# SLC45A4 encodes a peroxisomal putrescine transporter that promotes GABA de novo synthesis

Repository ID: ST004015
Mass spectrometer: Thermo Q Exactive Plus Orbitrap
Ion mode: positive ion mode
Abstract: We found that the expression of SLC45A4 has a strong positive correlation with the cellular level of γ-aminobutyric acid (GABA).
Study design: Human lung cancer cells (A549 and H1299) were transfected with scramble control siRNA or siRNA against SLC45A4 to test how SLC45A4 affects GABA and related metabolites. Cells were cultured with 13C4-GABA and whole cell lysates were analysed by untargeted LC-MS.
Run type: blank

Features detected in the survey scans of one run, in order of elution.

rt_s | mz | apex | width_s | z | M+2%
74 | 261.130 | 4.5e4 | 5 | - | -
74 | 235.117 | 5.2e4 | 6 | - | -
75 | 272.200 | 4.8e4 | 49 | - | -
75 | 128.107 | 3.9e4 | 9 | - | -
75 | 245.042 | 3.5e4 | 2 | - | -
76 | 232.169 | 4.0e4 | 8 | - | -
76 | 411.009 | 4.2e4 | 3 | - | -
76 | 207.993 | 3.6e4 | 4 | - | -
77 | 330.007 | 3.8e4 | 4 | - | -
77 | 200.041 | 3.6e4 | 3 | - | -
77 | 380.997 | 3.8e4 | 4 | - | -
77 | 130.086 | 3.6e4 | 6 | - | -
78 | 182.117 | 4.2e4 | 5 | - | -
78 | 318.947 | 4.0e4 | 9 | - | -
78 | 338.341 | 3.9e4 | 6 | - | -
78 | 243.178 | 3.8e4 | 6 | - | -
78 | 190.050 | 4.6e4 | 15 | - | -
78 | 301.211 | 3.8e4 | 4 | - | -
78 | 368.263 | 3.7e4 | 4 | - | -
78 | 416.373 | 3.4e4 | 3 | - | -
78 | 281.029 | 3.2e4 | 4 | - | -
79 | 431.383 | 4.5e4 | 6 | - | -
79 | 118.065 | 4.2e4 | 8 | - | -
79 | 147.112 | 3.4e4 | 3 | - | -
79 | 316.320 | 3.2e4 | 2 | - | -
79 | 209.153 | 3.9e4 | 4 | - | -
79 | 223.173 | 3.3e4 | 3 | - | -
80 | 203.091 | 4.3e4 | 8 | - | -
80 | 208.169 | 4.2e4 | 8 | - | -
80 | 99.092 | 3.6e4 | 3 | - | -
80 | 302.195 | 3.3e4 | 5 | - | -
80 | 229.962 | 4.6e4 | 77 | - | -
80 | 380.253 | 4.0e4 | 6 | - | -
80 | 247.153 | 3.4e4 | 3 | - | -
81 | 127.112 | 5.1e4 | 3 | - | -
81 | 341.941 | 3.8e4 | 3 | - | -
81 | 229.199 | 3.4e4 | 4 | - | -
81 | 315.177 | 3.8e4 | 2 | - | -
82 | 366.138 | 4.6e4 | 11 | - | -
82 | 234.081 | 3.4e4 | 2 | - | -
82 | 252.188 | 5.0e4 | 11 | - | -
83 | 526.934 | 4.9e4 | 20 | - | -
83 | 608.937 | 3.5e4 | 4 | - | -
83 | 191.127 | 4.4e4 | 14 | - | -
83 | 213.109 | 4.4e4 | 8 | - | -
83 | 274.170 | 4.2e4 | 5 | - | -
83 | 172.133 | 4.2e4 | 3 | - | -
84 | 442.960 | 4.6e4 | 10 | - | -
84 | 230.247 | 4.5e4 | 7 | - | -
84 | 169.133 | 4.5e4 | 6 | - | -
84 | 399.961 | 4.4e4 | 6 | - | -
84 | 201.073 | 4.4e4 | 5 | - | -
84 | 268.211 | 3.5e4 | 3 | - | -
84 | 289.125 | 3.4e4 | 2 | - | -
84 | 520.945 | 4.0e4 | 7 | - | -
84 | 128.107 | 3.2e4 | 3 | - | -
84 | 194.146 | 4.4e4 | 4 | - | -
84 | 358.934 | 4.2e4 | 8 | - | -
84 | 167.013 | 4.0e4 | 6 | - | -
85 | 168.101 | 3.9e4 | 5 | - | -
85 | 334.985 | 3.9e4 | 2 | - | -
85 | 189.052 | 5.0e4 | 12 | - | -
85 | 182.974 | 4.9e4 | 14 | - | -
85 | 536.948 | 4.8e4 | 13 | - | -
85 | 201.109 | 4.4e4 | 4 | - | -
85 | 200.128 | 4.3e4 | 7 | - | -
85 | 162.008 | 4.2e4 | 8 | - | -
85 | 225.109 | 4.9e4 | 4 | - | -
85 | 165.112 | 4.7e4 | 4 | - | -
85 | 187.093 | 4.3e4 | 6 | - | -
86 | 440.937 | 5.2e4 | 9 | - | -
86 | 156.102 | 4.7e4 | 23 | - | -
86 | 568.997 | 4.2e4 | 12 | - | -
86 | 180.950 | 3.6e4 | 11 | - | -
86 | 162.005 | 5.0e4 | 17 | - | -
86 | 223.002 | 4.6e4 | 11 | - | -
86 | 147.991 | 4.0e4 | 4 | - | -
87 | 145.133 | 4.9e4 | 22 | - | -
87 | 358.985 | 4.1e4 | 6 | - | -
87 | 346.988 | 3.9e4 | 6 | - | -
87 | 239.665 | 4.6e4 | 14 | - | -
87 | 586.942 | 4.5e4 | 11 | - | -
87 | 223.173 | 4.3e4 | 3 | - | -
87 | 106.972 | 4.3e4 | 14 | - | -
87 | 303.977 | 4.0e4 | 7 | - | -
87 | 222.112 | 3.9e4 | 2 | - | -
87 | 282.025 | 5.0e4 | 13 | - | -
87 | 537.982 | 4.6e4 | 11 | - | -
87 | 340.971 | 4.3e4 | 10 | - | -
87 | 206.941 | 3.3e4 | 3 | - | -
88 | 215.223 | 5.0e4 | 18 | - | -
88 | 243.178 | 4.1e4 | 38 | - | -
88 | 248.965 | 3.7e4 | 3 | - | -
88 | 341.012 | 5.2e4 | 16 | - | -
88 | 165.013 | 4.9e4 | 8 | - | -
88 | 106.997 | 5.2e4 | 17 | - | -
88 | 175.180 | 4.8e4 | 15 | - | -
88 | 331.003 | 4.7e4 | 27 | - | -
88 | 228.971 | 4.3e4 | 15 | - | -
88 | 172.096 | 3.2e4 | 2 | - | -
